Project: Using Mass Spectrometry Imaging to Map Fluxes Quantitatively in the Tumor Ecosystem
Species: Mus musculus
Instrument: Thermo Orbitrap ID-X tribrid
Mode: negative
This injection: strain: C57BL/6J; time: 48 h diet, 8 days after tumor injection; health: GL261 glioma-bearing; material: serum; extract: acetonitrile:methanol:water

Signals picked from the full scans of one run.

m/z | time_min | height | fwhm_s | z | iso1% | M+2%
208.017 | 6.08 | 3.1e3 | 10 | - | - | -
124.066 | 6.08 | 3.1e3 | 10 | - | - | -
271.005 | 6.11 | 5.6e4 | 12 | 1 | 6 | 7
304.071 | 6.11 | 2.4e4 | 17 | - | - | -
106.981 | 6.11 | 1.3e4 | 12 | - | - | -
297.973 | 6.11 | 1.2e4 | 12 | - | - | -
95.981 | 6.11 | 1.0e4 | 12 | - | - | -
125.005 | 6.11 | 9.4e3 | 10 | - | - | -
93.002 | 6.11 | 8.4e3 | 8 | - | - | -
80.957 | 6.11 | 4.0e3 | 10 | - | - | -
181.065 | 6.15 | 2.4e4 | 21 | - | - | -
292.081 | 6.15 | 1.9e4 | 12 | - | - | -
124.003 | 6.15 | 1.0e4 | 10 | - | - | -
388.069 | 6.15 | 8.5e3 | 17 | - | - | -
289.071 | 6.15 | 6.4e3 | 12 | - | - | -
291.077 | 6.15 | 4.9e3 | 8 | - | - | -
290.074 | 6.15 | 4.8e3 | 12 | - | - | -
124.018 | 6.15 | 4.5e3 | 14 | - | - | -
168.026 | 6.15 | 4.2e3 | 21 | - | - | -
385.059 | 6.15 | 3.5e3 | 12 | - | - | -
286.060 | 6.15 | 3.2e3 | 8 | - | - | -
381.111 | 6.18 | 1.8e4 | 8 | - | - | -
130.051 | 6.18 | 1.7e4 | 10 | - | - | -
145.043 | 6.18 | 1.4e4 | 19 | - | - | -
116.073 | 6.18 | 9.7e3 | 10 | - | - | -
130.052 | 6.18 | 6.7e3 | 10 | - | - | -
147.031 | 6.18 | 5.7e3 | 57 | - | - | -
106.982 | 6.18 | 4.9e3 | 10 | - | - | -
164.057 | 6.21 | 2.2e4 | 33 | - | - | -
171.006 | 6.21 | 1.9e4 | 12 | - | - | -
143.036 | 6.21 | 1.4e4 | 12 | - | - | -
242.082 | 6.21 | 1.4e4 | 10 | - | - | -
316.135 | 6.21 | 9.3e3 | 10 | - | - | -
134.046 | 6.21 | 8.0e3 | 14 | - | - | -
239.116 | 6.21 | 6.6e3 | 10 | - | - | -
319.127 | 6.21 | 5.5e3 | 8 | - | - | -
256.098 | 6.21 | 5.4e3 | 10 | - | - | -
88.012 | 6.21 | 5.2e3 | 31 | - | - | -
174.018 | 6.21 | 5.1e3 | 10 | - | - | -
259.108 | 6.21 | 4.9e3 | 8 | - | - | -
